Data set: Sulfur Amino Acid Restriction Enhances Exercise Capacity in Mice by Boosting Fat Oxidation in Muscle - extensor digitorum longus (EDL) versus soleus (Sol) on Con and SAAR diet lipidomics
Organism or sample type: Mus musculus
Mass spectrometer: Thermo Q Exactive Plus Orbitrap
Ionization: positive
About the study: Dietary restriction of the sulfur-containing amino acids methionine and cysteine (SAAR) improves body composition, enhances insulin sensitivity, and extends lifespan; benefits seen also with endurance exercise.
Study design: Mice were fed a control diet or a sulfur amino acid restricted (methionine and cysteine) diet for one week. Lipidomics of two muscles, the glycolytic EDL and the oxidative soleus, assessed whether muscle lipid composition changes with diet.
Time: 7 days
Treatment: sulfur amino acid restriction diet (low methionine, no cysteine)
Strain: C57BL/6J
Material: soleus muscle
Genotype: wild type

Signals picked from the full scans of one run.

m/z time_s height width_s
494.565 713 9.3e5 10
477.383 713 8.9e5 11
379.320 713 8.6e5 10
672.402 713 4.7e5 13
282.279 713 3.6e5 22
691.313 713 3.4e5 10
875.212 714 2.4e6 8
374.341 714 2.0e6 10
628.613 714 7.1e5 11
383.399 714 6.3e5 8
437.446 714 5.9e5 8
790.558 714 5.8e5 10
303.304 714 5.6e5 10
873.217 714 4.5e5 7
480.246 714 3.6e5 13
473.317 715 9.7e5 10
560.422 715 4.7e5 7
614.597 717 2.5e6 10
576.417 717 6.2e5 7
420.404 717 4.0e5 8
489.312 718 1.5e6 10
381.372 718 1.1e6 40
469.119 718 3.7e5 8
479.243 720 2.0e6 14
417.372 720 9.0e5 80
750.599 720 6.5e5 17
658.292 720 5.9e5 8
252.021 720 5.2e5 11
564.534 720 5.0e5 7
254.018 720 4.2e5 10
676.303 720 4.0e5 7
423.346 720 3.8e5 14
444.368 721 1.6e6 10
950.634 721 1.3e6 8
531.280 721 1.2e6 11
513.270 721 1.2e6 12
568.529 721 9.4e5 18
445.328 721 8.8e5 7
477.318 721 7.5e5 7
484.377 721 6.9e5 12
